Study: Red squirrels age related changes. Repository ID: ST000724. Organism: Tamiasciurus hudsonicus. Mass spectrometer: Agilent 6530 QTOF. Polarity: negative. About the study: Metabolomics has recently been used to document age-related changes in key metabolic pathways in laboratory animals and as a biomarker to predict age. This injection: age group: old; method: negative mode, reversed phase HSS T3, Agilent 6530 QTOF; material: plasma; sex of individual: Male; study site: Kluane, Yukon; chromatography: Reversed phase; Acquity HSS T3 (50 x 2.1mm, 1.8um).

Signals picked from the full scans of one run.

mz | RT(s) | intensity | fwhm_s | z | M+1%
660.570 | 1566 | 2.4e3 | 7 | 1 | 55
756.546 | 1567 | 4.7e3 | 7 | 1 | 67
818.629 | 1567 | 1.9e3 | 6 | 1 | 62
914.601 | 1567 | 1.9e3 | 6 | 1 | 63
670.599 | 1567 | 1.3e3 | 6 | 1 | 61
352.918 | 1568 | 1.7e3 | 19 | - | -
850.595 | 1568 | 1.7e3 | 5 | - | -
828.654 | 1568 | 1.4e3 | 6 | 1 | 59
778.574 | 1568 | 1.4e3 | 7 | 1 | 53
663.523 | 1572 | 2.4e3 | 6 | 1 | 48
653.492 | 1572 | 8.0e3 | 6 | 1 | 48
812.571 | 1573 | 1.8e3 | 5 | 1 | 56
101.024 | 1574 | 2.8e3 | 26 | - | -
792.612 | 1574 | 2.1e3 | 8 | 1 | 66
884.612 | 1574 | 1.3e3 | 5 | - | -
352.916 | 1574 | 1.4e3 | 8 | - | -
846.625 | 1576 | 4.4e3 | 8 | 1 | 53
728.560 | 1576 | 3.2e3 | 6 | 1 | 49
884.626 | 1576 | 1.9e3 | 7 | - | -
885.609 | 1576 | 1.3e3 | 5 | - | -
102.942 | 1577 | 2.9e3 | 7 | - | -
844.650 | 1577 | 1.8e3 | 7 | - | -
289.919 | 1577 | 1.8e3 | 29 | - | -
782.571 | 1577 | 1.5e3 | 7 | - | -
860.551 | 1578 | 1.9e3 | 4 | - | -
303.898 | 1580 | 1.6e3 | 34 | - | -
465.305 | 1581 | 6.4e3 | 35 | 1 | 43
164.922 | 1581 | 1.7e3 | 11 | - | -
200.858 | 1582 | 2.3e3 | 16 | - | -
230.872 | 1582 | 1.9e3 | 16 | - | -
132.869 | 1582 | 1.6e3 | 102 | - | -
284.878 | 1582 | 1.3e3 | 11 | - | -
188.902 | 1583 | 1.4e3 | 25 | - | -
226.978 | 1583 | 1.3e3 | 67 | - | -
102.933 | 1584 | 3.8e3 | 6 | - | -
183.856 | 1584 | 1.3e3 | 12 | - | -
102.953 | 1584 | 2.7e3 | 6 | - | -
201.887 | 1585 | 1.3e3 | 16 | - | -
883.534 | 1585 | 1.3e3 | 64 | - | -
352.916 | 1586 | 1.4e3 | 15 | 1 | 31
808.599 | 1588 | 1.6e3 | 6 | 1 | 54
173.928 | 1588 | 6.1e3 | 20 | - | -
818.629 | 1589 | 6.4e3 | 8 | 1 | 59
886.614 | 1589 | 2.4e3 | 7 | - | -
985.593 | 1589 | 1.4e3 | 7 | 1 | 60
957.606 | 1589 | 2.0e3 | 7 | - | -
730.577 | 1590 | 6.7e3 | 6 | 1 | 48
821.632 | 1590 | 6.4e3 | 7 | 1 | 50
967.635 | 1590 | 3.6e3 | 7 | 1 | 57
889.617 | 1590 | 3.3e3 | 7 | 1 | 54
917.605 | 1590 | 3.2e3 | 7 | 1 | 67
362.946 | 1590 | 2.0e3 | 20 | - | -
961.617 | 1590 | 1.4e3 | 6 | 1 | 56
798.562 | 1591 | 2.1e3 | 6 | 1 | 48
860.540 | 1593 | 2.0e3 | 25 | - | -
207.925 | 1593 | 1.9e3 | 10 | - | -
159.948 | 1594 | 1.8e3 | 33 | - | -
654.561 | 1594 | 1.7e3 | 6 | 1 | 44
889.604 | 1594 | 1.4e3 | 3 | - | -
750.537 | 1594 | 1.4e3 | 7 | 1 | 62
173.958 | 1595 | 3.2e3 | 10 | - | -
159.947 | 1596 | 1.7e3 | 36 | - | -
834.623 | 1597 | 2.9e3 | 8 | 1 | 50
915.634 | 1597 | 3.7e3 | 8 | - | -
943.623 | 1597 | 3.3e3 | 7 | 1 | 73
733.555 | 1597 | 1.2e3 | 14 | - | -
847.647 | 1598 | 7.6e3 | 8 | 1 | 58
993.654 | 1598 | 4.2e3 | 8 | 1 | 60
630.560 | 1598 | 2.3e3 | 5 | 1 | 56
983.622 | 1598 | 2.2e3 | 8 | 1 | 52
917.630 | 1598 | 2.0e3 | 7 | - | -
726.536 | 1598 | 1.9e3 | 7 | 1 | 56
640.588 | 1598 | 1.6e3 | 5 | 1 | 42
987.632 | 1598 | 1.4e3 | 7 | 1 | 64
916.637 | 1599 | 2.1e3 | 8 | - | -
102.938 | 1601 | 3.5e3 | 9 | - | -
680.575 | 1602 | 1.7e3 | 6 | 1 | 49
776.551 | 1603 | 2.0e3 | 7 | 1 | 59
684.616 | 1604 | 4.0e3 | 8 | 1 | 48
102.934 | 1604 | 3.2e3 | 6 | - | -
777.549 | 1604 | 1.3e3 | 5 | 1 | 54
164.922 | 1604 | 2.0e3 | 7 | - | -
768.564 | 1604 | 1.2e3 | 8 | 1 | 59
629.493 | 1607 | 2.1e3 | 7 | 1 | 51
289.919 | 1607 | 1.7e3 | 58 | 1 | 29
928.625 | 1608 | 2.0e3 | 10 | 1 | 62
479.321 | 1608 | 1.4e3 | 31 | - | -
860.633 | 1609 | 4.9e3 | 7 | 1 | 57
850.612 | 1609 | 1.4e3 | 10 | - | -
642.560 | 1610 | 3.4e3 | 8 | 1 | 55
652.588 | 1610 | 1.8e3 | 7 | 1 | 51
738.534 | 1611 | 4.1e3 | 8 | 1 | 55
102.934 | 1612 | 3.3e3 | 8 | - | -
102.953 | 1612 | 2.5e3 | 8 | - | -
164.921 | 1612 | 2.1e3 | 10 | - | -
968.767 | 1612 | 1.7e3 | 17 | - | -
847.635 | 1613 | 1.5e3 | 5 | 1 | 49
174.881 | 1613 | 1.2e3 | 9 | - | -
700.601 | 1614 | 3.8e3 | 7 | 1 | 55
743.580 | 1614 | 1.6e3 | 8 | 1 | 56
710.631 | 1615 | 1.8e3 | 6 | 1 | 57
303.898 | 1615 | 1.7e3 | 53 | - | -
201.887 | 1616 | 1.3e3 | 4 | - | -
203.973 | 1620 | 1.3e3 | 30 | - | -
230.872 | 1620 | 2.3e3 | 49 | - | -
184.910 | 1620 | 1.4e3 | 59 | - | -
249.844 | 1623 | 1.4e3 | 72 | - | -
174.882 | 1624 | 1.3e3 | 70 | - | -
655.507 | 1625 | 5.9e3 | 7 | - | -
201.883 | 1625 | 1.4e3 | 25 | - | -
259.871 | 1625 | 1.5e3 | 33 | - | -
583.281 | 1625 | 1.2e3 | 115 | - | -
665.537 | 1626 | 1.4e3 | 7 | 1 | 50
657.508 | 1626 | 2.6e3 | 6 | 1 | 34
656.512 | 1626 | 2.4e3 | 7 | - | -
903.633 | 1630 | 1.3e3 | 10 | - | -
913.663 | 1630 | 3.0e3 | 8 | 1 | 55
981.650 | 1631 | 1.5e3 | 11 | 1 | 54
835.647 | 1631 | 2.2e3 | 9 | 1 | 55
164.920 | 1631 | 1.7e3 | 6 | - | -
845.676 | 1632 | 7.8e3 | 8 | 1 | 54
102.942 | 1632 | 3.3e3 | 7 | - | -
887.567 | 1633 | 2.3e3 | 54 | - | -
159.949 | 1633 | 1.5e3 | 15 | - | -
859.683 | 1633 | 1.2e3 | 9 | - | -
188.903 | 1633 | 1.5e3 | 83 | - | -
180.973 | 1636 | 1.6e3 | 113 | - | -
729.383 | 1638 | 4.5e3 | 32 | 1 | 40
259.872 | 1640 | 1.5e3 | 40 | - | -
138.894 | 1641 | 1.4e3 | 34 | - | -
601.326 | 1641 | 1.3e3 | 33 | - | -
102.933 | 1642 | 3.3e3 | 7 | - | -
102.954 | 1642 | 2.6e3 | 7 | - | -
199.850 | 1642 | 1.3e3 | 42 | - | -
814.585 | 1643 | 1.4e3 | 6 | 1 | 68
173.928 | 1643 | 4.3e3 | 7 | - | -
164.924 | 1643 | 1.8e3 | 7 | - | -
242.943 | 1644 | 1.3e3 | 133 | - | -
200.858 | 1645 | 2.7e3 | 73 | - | -
600.324 | 1646 | 5.0e3 | 34 | - | -
846.660 | 1647 | 2.3e3 | 7 | 1 | 60
856.686 | 1647 | 1.4e3 | 7 | 1 | 54
886.652 | 1647 | 2.9e3 | 8 | - | -
942.635 | 1647 | 1.4e3 | 7 | 1 | 76
688.602 | 1648 | 4.5e3 | 7 | 1 | 49
698.631 | 1648 | 2.3e3 | 7 | 1 | 57
284.877 | 1648 | 1.5e3 | 32 | - | -
115.955 | 1648 | 1.3e3 | 4 | - | -
184.910 | 1649 | 1.2e3 | 26 | - | -
102.954 | 1650 | 2.1e3 | 4 | - | -
159.949 | 1650 | 1.3e3 | 3 | - | -
667.307 | 1652 | 1.7e3 | 31 | - | -
164.921 | 1654 | 1.8e3 | 13 | - | -
230.870 | 1655 | 2.0e3 | 4 | - | -
750.555 | 1655 | 2.2e3 | 6 | - | -
159.948 | 1657 | 1.4e3 | 5 | - | -
149.994 | 1657 | 1.3e3 | 3 | - | -
248.961 | 1658 | 4.5e3 | 6 | - | -
520.910 | 1658 | 3.2e3 | 5 | - | -
384.934 | 1658 | 2.1e3 | 5 | - | -
289.919 | 1658 | 1.4e3 | 55 | - | -
102.934 | 1659 | 3.2e3 | 9 | - | -
792.861 | 1659 | 2.5e3 | 4 | 1 | 16
218.959 | 1659 | 2.1e3 | 13 | - | -
656.883 | 1659 | 2.4e3 | 6 | - | -
164.924 | 1660 | 1.8e3 | 18 | - | -
102.954 | 1661 | 2.4e3 | 9 | - | -
135.897 | 1661 | 1.6e3 | 79 | - | -
230.872 | 1664 | 2.0e3 | 16 | - | -
230.869 | 1667 | 2.3e3 | 7 | - | -
776.572 | 1667 | 1.4e3 | 8 | 1 | 51
199.851 | 1667 | 1.3e3 | 19 | - | -
692.621 | 1668 | 7.7e3 | 7 | 1 | 46
541.271 | 1668 | 1.8e3 | 33 | - | -
474.478 | 1668 | 1.4e3 | 19 | - | -
102.941 | 1669 | 3.2e3 | 10 | - | -
183.856 | 1669 | 1.5e3 | 44 | - | -
781.573 | 1669 | 1.4e3 | 9 | - | -
475.290 | 1670 | 7.1e3 | 36 | - | -
102.934 | 1670 | 3.3e3 | 3 | - | -
164.926 | 1672 | 1.8e3 | 5 | - | -
520.910 | 1673 | 1.5e3 | 4 | - | -
164.922 | 1675 | 2.1e3 | 23 | - | -
362.946 | 1677 | 1.3e3 | 10 | - | -
159.947 | 1678 | 1.8e3 | 31 | - | -
929.684 | 1678 | 1.4e3 | 9 | - | -
995.665 | 1678 | 3.0e3 | 9 | 1 | 62
917.650 | 1678 | 2.7e3 | 9 | 1 | 52
985.637 | 1679 | 1.9e3 | 11 | 1 | 54
203.972 | 1679 | 1.3e3 | 46 | - | -
849.663 | 1679 | 5.1e3 | 9 | 1 | 48
132.868 | 1679 | 1.4e3 | 49 | - | -
927.677 | 1680 | 6.7e3 | 9 | 1 | 62
945.638 | 1680 | 1.8e3 | 10 | 1 | 68
138.894 | 1685 | 1.3e3 | 24 | - | -
102.934 | 1686 | 3.1e3 | 8 | - | -
102.953 | 1686 | 2.4e3 | 8 | - | -
115.921 | 1688 | 3.2e3 | 142 | - | -
778.567 | 1689 | 1.7e3 | 8 | 1 | 78
255.232 | 1689 | 1.3e3 | 44 | - | -
